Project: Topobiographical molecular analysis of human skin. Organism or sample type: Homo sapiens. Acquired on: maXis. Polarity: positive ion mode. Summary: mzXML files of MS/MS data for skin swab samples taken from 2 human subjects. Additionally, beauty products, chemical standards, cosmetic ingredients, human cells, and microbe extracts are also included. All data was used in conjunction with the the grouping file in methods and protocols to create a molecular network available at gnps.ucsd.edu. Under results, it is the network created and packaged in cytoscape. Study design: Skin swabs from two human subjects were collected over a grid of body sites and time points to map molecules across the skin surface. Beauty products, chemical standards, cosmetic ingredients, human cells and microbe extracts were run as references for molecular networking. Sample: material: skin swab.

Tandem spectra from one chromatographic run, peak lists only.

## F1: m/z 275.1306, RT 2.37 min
[202.086, 100]
[159.090, 58]
[129.069, 30]
[156.081, 27]
[184.075, 23]
[229.094, 22]
[258.074, 19]
[240.068, 16]
[203.090, 16]
[167.075, 14]
[231.111, 11]
[115.052, 10]
[194.065, 10]
[117.058, 9]
[160.094, 9]
[166.067, 9]
[146.058, 9]
[130.068, 8]
[137.061, 8]
[212.069, 8]
[116.052, 8]
[128.064, 8]
[188.071, 8]
[143.072, 7]
[241.146, 7]
[214.083, 7]
[158.095, 6]
[155.068, 6]

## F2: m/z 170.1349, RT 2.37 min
[152.108, 100]
[151.076, 15]
[95.084, 10]
[153.109, 10]
[123.114, 8]
[135.076, 8]
[136.084, 6]
[156.100, 6]
[126.039, 6]
[96.042, 6]
[137.067, 6]
[107.089, 5]
[123.081, 5]
[126.117, 5]
[142.088, 5]
[157.052, 5]
[91.052, 5]
[105.069, 5]
[124.113, 5]
[125.098, 5]
[157.102, 5]
[95.014, 5]
[111.008, 5]
[140.107, 5]
[127.101, 5]
[111.081, 4]
[141.057, 4]

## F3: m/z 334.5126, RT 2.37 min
[149.059, 100]
[105.034, 44]
[202.106, 35]
[315.121, 22]
[143.093, 16]
[150.065, 16]
[120.081, 15]
[227.139, 14]
[111.115, 14]
[128.108, 13]
[286.183, 13]
[145.048, 12]
[187.099, 10]
[317.877, 9]
[309.714, 9]
[126.057, 9]
[289.140, 9]
[252.071, 8]
[295.944, 8]
[271.159, 8]
[300.187, 8]
[316.118, 8]
[319.170, 8]
[245.130, 7]
[265.179, 7]
[314.067, 7]
[102.093, 7]
[159.119, 7]

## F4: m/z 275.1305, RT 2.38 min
[202.086, 100]
[159.092, 71]
[258.074, 24]
[156.079, 21]
[184.075, 15]
[188.074, 15]
[203.089, 13]
[128.064, 11]
[160.095, 11]
[168.080, 9]
[154.064, 9]
[240.063, 7]
[167.073, 7]
[259.082, 7]
[130.063, 6]
[129.069, 6]
[155.070, 5]
[231.115, 5]
[115.053, 4]
[241.142, 4]
[214.081, 4]
[197.079, 4]
[118.067, 4]
[218.092, 4]
[223.132, 4]
[183.090, 4]
[204.104, 4]
[233.068, 4]

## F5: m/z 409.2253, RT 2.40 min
[407.188, 100]
[250.069, 92]
[268.081, 61]
[124.040, 44]
[269.081, 43]
[370.151, 36]
[105.067, 33]
[264.037, 33]
[139.052, 32]
[329.137, 32]
[108.026, 28]
[293.044, 28]
[363.692, 28]
[358.110, 27]
[129.095, 26]
[148.068, 26]
[251.100, 26]
[271.113, 26]
[275.105, 26]
[348.161, 26]
[392.173, 26]
[109.029, 25]
[284.044, 25]
[315.206, 25]
[233.062, 24]
[258.171, 24]
[282.144, 24]
[335.677, 24]

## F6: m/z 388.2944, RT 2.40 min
[371.228, 100]
[133.086, 27]
[177.113, 25]
[372.231, 17]
[221.138, 7]
[327.201, 6]
[283.173, 5]
[373.233, 4]
[265.165, 4]
[239.146, 3]
[178.115, 2]
[134.089, 2]
[353.218, 2]
[175.095, 1]
[207.136, 1]

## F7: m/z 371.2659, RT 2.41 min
[133.085, 100]
[177.112, 49]
[221.139, 13]
[327.200, 12]
[134.089, 11]
[283.172, 7]
[265.164, 6]
[175.095, 5]
[179.117, 4]
[328.203, 4]
[195.124, 4]
[326.169, 4]
[239.147, 4]
[135.089, 4]
[178.120, 4]
[369.182, 3]
[222.143, 3]
[119.054, 3]
[105.073, 3]
[309.199, 3]
[131.070, 3]
[241.134, 3]
[338.136, 3]
[307.189, 3]
[368.829, 3]
[89.062, 2]
[129.100, 2]
[245.069, 2]

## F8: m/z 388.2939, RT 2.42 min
[371.227, 100]
[133.086, 35]
[177.112, 22]
[372.230, 16]
[373.238, 9]
[178.117, 9]
[283.178, 7]
[221.141, 6]
[327.203, 6]
[131.071, 5]
[239.146, 4]
[132.101, 4]
[134.089, 4]
[265.169, 4]
[159.113, 3]
[98.081, 3]
[199.088, 3]
[309.200, 3]
[126.055, 3]
[360.877, 3]
[372.784, 3]
[384.459, 3]
[330.853, 3]
[333.121, 3]
[354.224, 3]
[385.227, 3]
[186.124, 3]
[123.121, 2]

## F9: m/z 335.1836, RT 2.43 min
[149.058, 100]
[143.094, 95]
[102.093, 84]
[202.105, 79]
[150.063, 72]
[193.137, 70]
[333.152, 66]
[105.032, 61]
[302.198, 58]
[184.145, 55]
[227.142, 55]
[284.685, 54]
[123.116, 51]
[145.051, 43]
[125.097, 39]
[317.031, 39]
[318.218, 39]
[319.167, 39]
[203.103, 38]
[121.039, 37]
[185.097, 36]
[200.079, 36]
[293.196, 36]
[307.872, 36]
[105.067, 34]
[131.036, 34]
[173.118, 34]
[186.127, 34]

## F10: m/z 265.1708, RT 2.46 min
[193.085, 100]
[187.112, 74]
[193.137, 68]
[123.115, 65]
[145.101, 62]
[202.105, 57]
[229.122, 51]
[105.070, 51]
[189.089, 48]
[161.095, 47]
[102.093, 46]
[227.073, 44]
[219.141, 40]
[141.070, 37]
[111.046, 32]
[129.065, 32]
[160.122, 32]
[147.077, 31]
[161.132, 30]
[191.068, 30]
[194.091, 29]
[207.095, 29]
[251.088, 28]
[211.108, 27]
[185.095, 25]
[200.113, 25]
[227.026, 25]
[195.925, 24]

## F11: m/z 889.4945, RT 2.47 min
[265.143, 100]
[445.201, 39]
[247.136, 16]
[467.187, 16]
[211.112, 12]
[283.151, 11]
[229.124, 11]
[688.540, 10]
[266.145, 10]
[446.210, 10]
[585.611, 9]
[521.048, 9]
[201.124, 9]
[457.146, 9]
[648.353, 8]
[81.071, 8]
[157.102, 8]
[217.126, 8]
[231.123, 8]
[235.051, 8]
[327.106, 8]
[368.169, 8]
[390.144, 8]
[883.157, 8]
[128.060, 8]
[195.080, 8]
[224.990, 8]
[299.124, 8]

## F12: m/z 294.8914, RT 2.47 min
[223.823, 100]
[145.049, 72]
[216.121, 54]
[143.093, 51]
[123.118, 49]
[250.151, 39]
[279.088, 38]
[202.105, 37]
[124.121, 34]
[193.137, 29]
[293.132, 27]
[146.054, 26]
[159.063, 26]
[215.107, 25]
[277.118, 24]
[293.164, 23]
[243.144, 22]
[258.152, 22]
[190.119, 22]
[144.103, 20]
[292.976, 20]
[165.111, 19]
[189.100, 19]
[224.144, 19]
[249.084, 19]
[275.122, 19]
[99.044, 18]
[233.126, 18]

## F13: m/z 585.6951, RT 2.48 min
[186.129, 100]
[337.103, 80]
[199.070, 74]
[129.100, 70]
[244.126, 68]
[529.285, 62]
[217.084, 57]
[458.226, 55]
[186.039, 54]
[339.147, 54]
[550.315, 53]
[284.162, 50]
[352.166, 50]
[517.948, 49]
[540.290, 49]
[157.062, 47]
[460.011, 47]
[323.145, 45]
[509.288, 45]
[440.227, 42]
[171.075, 41]
[546.274, 41]
[582.478, 41]
[460.188, 39]
[500.612, 39]
[102.057, 38]
[334.141, 38]
[373.172, 38]

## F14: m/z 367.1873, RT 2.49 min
[365.135, 100]
[349.139, 7]
[365.252, 5]
[193.199, 3]
[305.133, 3]
[350.147, 3]
[365.201, 3]
[277.149, 3]
[181.084, 3]
[191.102, 3]
[158.073, 3]
[188.074, 3]
[293.691, 3]
[121.035, 2]
[129.068, 2]
[151.078, 2]
[158.098, 2]
[171.101, 2]
[212.068, 2]
[283.033, 2]
[350.084, 2]
[167.034, 2]
[232.073, 2]
[243.104, 2]
[245.077, 2]
[319.123, 2]
[225.097, 2]
[340.029, 2]

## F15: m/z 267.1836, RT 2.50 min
[265.138, 100]
[193.136, 99]
[123.116, 82]
[265.100, 78]
[202.105, 77]
[249.147, 67]
[182.019, 38]
[264.189, 38]
[209.119, 37]
[234.101, 31]
[189.081, 30]
[247.217, 29]
[180.075, 28]
[102.090, 27]
[122.989, 27]
[155.147, 27]
[194.048, 27]
[256.828, 27]
[107.053, 26]
[125.095, 26]
[139.078, 26]
[184.130, 26]
[231.131, 26]
[246.096, 26]
[250.076, 26]
[169.097, 25]
[177.090, 25]
[189.018, 25]

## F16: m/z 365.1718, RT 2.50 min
[363.157, 100]
[331.168, 33]
[334.141, 24]
[121.038, 23]
[250.147, 23]
[321.011, 23]
[355.661, 23]
[239.030, 22]
[246.131, 22]
[318.320, 22]
[183.101, 21]
[145.033, 20]
[205.116, 20]
[232.986, 20]
[250.076, 20]
[251.068, 20]
[341.185, 20]
[243.142, 19]
[320.114, 19]
[121.067, 19]
[181.084, 19]
[188.079, 19]
[243.057, 19]
[267.134, 19]
[140.046, 18]
[164.078, 18]
[189.076, 18]
[203.084, 18]

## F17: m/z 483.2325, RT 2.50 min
[285.104, 100]
[250.076, 97]
[153.128, 87]
[481.448, 84]
[365.199, 76]
[219.100, 74]
[282.149, 74]
[481.200, 74]
[109.101, 66]
[172.008, 66]
[183.109, 66]
[200.074, 66]
[201.130, 66]
[415.183, 66]
[462.246, 66]
[481.683, 66]
[251.123, 63]
[256.102, 63]
[267.155, 63]
[270.155, 63]
[400.147, 63]
[480.186, 63]
[135.118, 61]
[143.112, 61]
[147.061, 61]
[201.020, 61]
[317.069, 61]
[329.033, 61]

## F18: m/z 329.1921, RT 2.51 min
[107.049, 100]
[149.060, 64]
[105.034, 29]
[215.104, 20]
[149.098, 17]
[275.127, 17]
[233.079, 15]
[250.080, 13]
[185.097, 13]
[257.118, 12]
[276.132, 11]
[151.105, 11]
[112.089, 9]
[127.042, 9]
[108.057, 9]
[145.062, 8]
[249.121, 8]
[217.004, 8]
[193.061, 8]
[223.096, 8]
[259.050, 8]
[146.059, 7]
[165.073, 7]
[191.137, 7]
[233.118, 7]
[239.104, 7]
[243.049, 7]
[251.087, 7]

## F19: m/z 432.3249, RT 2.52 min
[415.255, 100]
[133.086, 22]
[416.257, 18]
[177.111, 17]
[221.138, 9]
[371.226, 5]
[265.164, 4]
[327.201, 4]
[417.260, 3]
[309.190, 2]
[239.146, 2]
[283.174, 2]
[134.089, 2]
[178.116, 1]
[397.245, 1]
[353.218, 1]
[131.069, 1]
[222.143, 1]
[328.210, 1]
[372.233, 1]

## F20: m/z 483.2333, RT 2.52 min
[137.059, 100]
[315.124, 100]
[297.114, 66]
[316.129, 51]
[203.077, 37]
[281.141, 35]
[285.110, 32]
[138.064, 30]
[282.090, 29]
[402.233, 29]
[231.111, 28]
[329.086, 28]
[238.097, 26]
[257.086, 26]
[211.093, 25]
[362.181, 25]
[399.101, 25]
[480.201, 25]
[140.060, 25]
[175.043, 25]
[209.059, 25]
[213.004, 25]
[247.130, 25]
[310.116, 25]
[349.249, 25]
[445.967, 25]
[463.175, 25]
[480.758, 25]

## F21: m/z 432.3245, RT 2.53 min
[415.255, 100]
[133.086, 28]
[177.112, 27]
[416.257, 20]
[221.138, 10]
[417.259, 7]
[371.226, 7]
[327.200, 7]
[178.117, 3]
[265.167, 3]
[283.177, 3]
[328.205, 3]
[309.192, 3]
[397.238, 2]
[131.067, 2]
[134.090, 2]
[398.240, 2]
[222.140, 2]
[430.207, 2]
[175.096, 2]
[429.223, 2]
[223.151, 2]
[239.150, 1]
[89.060, 1]
[261.112, 1]
[149.059, 1]
[227.106, 1]
[310.188, 1]

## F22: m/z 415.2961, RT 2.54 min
[133.086, 100]
[177.111, 51]
[221.135, 24]
[327.206, 23]
[265.168, 20]
[178.116, 17]
[298.131, 11]
[371.227, 11]
[284.148, 10]
[257.064, 10]
[276.109, 10]
[120.085, 9]
[220.119, 9]
[283.172, 9]
[291.997, 9]
[295.148, 9]
[246.792, 9]
[255.066, 9]
[275.046, 9]
[300.053, 9]
[309.191, 9]
[325.131, 9]
[413.278, 9]
[115.957, 9]
[132.083, 9]
[134.095, 9]
[246.084, 9]
[247.083, 9]

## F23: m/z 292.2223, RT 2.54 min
[145.049, 100]
[202.106, 91]
[238.913, 79]
[245.153, 76]
[216.123, 74]
[193.137, 60]
[123.116, 54]
[267.173, 49]
[239.166, 48]
[250.154, 39]
[99.044, 35]
[159.064, 34]
[190.125, 34]
[278.179, 33]
[223.822, 31]
[143.092, 28]
[277.117, 27]
[261.835, 26]
[227.142, 26]
[156.099, 22]
[162.078, 22]
[255.124, 20]
[290.168, 20]
[217.822, 19]
[223.757, 19]
[277.753, 18]
[290.100, 18]
[173.115, 17]

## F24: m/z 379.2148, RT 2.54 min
[193.138, 100]
[101.024, 68]
[202.108, 68]
[337.119, 59]
[123.117, 56]
[238.917, 48]
[345.238, 48]
[309.710, 44]
[254.079, 37]
[317.881, 37]
[143.092, 35]
[171.104, 35]
[206.163, 35]
[223.819, 35]
[263.133, 35]
[292.021, 35]
[303.209, 35]
[102.091, 34]
[164.012, 34]
[185.079, 34]
[188.058, 34]
[197.084, 34]
[302.206, 34]
[363.210, 34]
[106.048, 32]
[124.122, 32]
[166.083, 32]
[332.084, 32]

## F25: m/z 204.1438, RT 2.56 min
[158.117, 100]
[143.106, 33]
[159.121, 25]
[123.121, 10]
[202.182, 9]
[142.093, 7]
[102.059, 6]
[132.100, 6]
[202.098, 6]
[189.071, 6]
[180.061, 6]
[105.039, 5]
[163.073, 5]
[169.126, 5]
[141.091, 5]
[147.041, 5]
[157.815, 5]
[162.009, 5]
[161.132, 5]
[186.113, 5]
[144.114, 4]

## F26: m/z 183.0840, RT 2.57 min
[123.045, 100]
[155.071, 53]
[140.047, 33]
[124.048, 17]
[95.049, 13]
[156.073, 9]
[141.050, 5]
[125.060, 4]
[181.048, 3]
[141.958, 3]
[154.064, 3]
[125.023, 3]
[153.054, 3]
[165.096, 3]
[170.058, 2]
[126.023, 2]
[139.113, 2]
[109.063, 2]
[123.081, 2]
[127.040, 2]
[121.063, 2]
[109.029, 1]
[147.029, 1]
[151.049, 1]
[99.044, 1]
[137.100, 1]
[168.041, 1]
[91.052, 1]

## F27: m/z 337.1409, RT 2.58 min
[120.065, 100]
[121.041, 86]
[319.167, 75]
[120.082, 59]
[143.107, 59]
[182.059, 59]
[189.078, 59]
[192.103, 59]
[270.201, 59]
[139.057, 57]
[250.857, 57]
[197.076, 55]
[254.085, 55]
[314.688, 55]
[316.086, 55]
[335.150, 55]
[193.083, 52]
[237.055, 52]
[335.192, 52]
[232.110, 50]
[160.054, 48]
[239.092, 48]
[277.144, 48]
[297.040, 48]
[307.109, 48]
[317.151, 48]
[199.141, 45]
[209.062, 45]

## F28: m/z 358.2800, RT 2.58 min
[163.074, 100]
[105.033, 35]
[341.217, 26]
[164.077, 22]
[103.075, 13]
[201.121, 13]
[133.085, 11]
[228.098, 9]
[247.962, 9]
[239.095, 8]
[270.093, 8]
[314.804, 8]
[318.221, 8]
[156.089, 7]
[193.083, 7]
[262.115, 7]
[105.067, 7]
[223.076, 7]
[311.122, 7]
[155.107, 7]
[181.052, 7]
[202.110, 7]
[214.053, 7]
[303.126, 7]
[114.102, 7]
[120.061, 7]
[207.074, 7]
[285.010, 7]

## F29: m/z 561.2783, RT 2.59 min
[387.133, 100]
[231.053, 45]
[213.043, 45]
[388.137, 26]
[181.050, 15]
[293.133, 14]
[195.032, 14]
[337.101, 14]
[167.070, 13]
[405.141, 12]
[309.122, 11]
[343.107, 11]
[249.061, 11]
[510.734, 11]
[138.095, 10]
[217.040, 9]
[378.108, 9]
[137.062, 9]
[175.040, 9]
[389.137, 9]
[511.201, 9]
[121.067, 8]
[187.124, 8]
[275.168, 8]
[400.266, 8]
[472.806, 8]
[493.224, 8]
[120.045, 8]

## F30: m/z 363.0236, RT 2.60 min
[163.075, 100]
[202.107, 91]
[143.095, 47]
[309.710, 43]
[145.048, 40]
[105.033, 39]
[123.117, 37]
[245.150, 34]
[250.154, 33]
[164.078, 31]
[159.061, 31]
[216.126, 31]
[338.220, 27]
[242.136, 26]
[250.089, 25]
[345.241, 25]
[193.138, 24]
[284.185, 23]
[228.121, 22]
[184.104, 21]
[343.154, 20]
[302.195, 20]
[325.221, 20]
[285.175, 19]
[128.108, 19]
[203.115, 19]
[361.234, 19]
[227.137, 18]
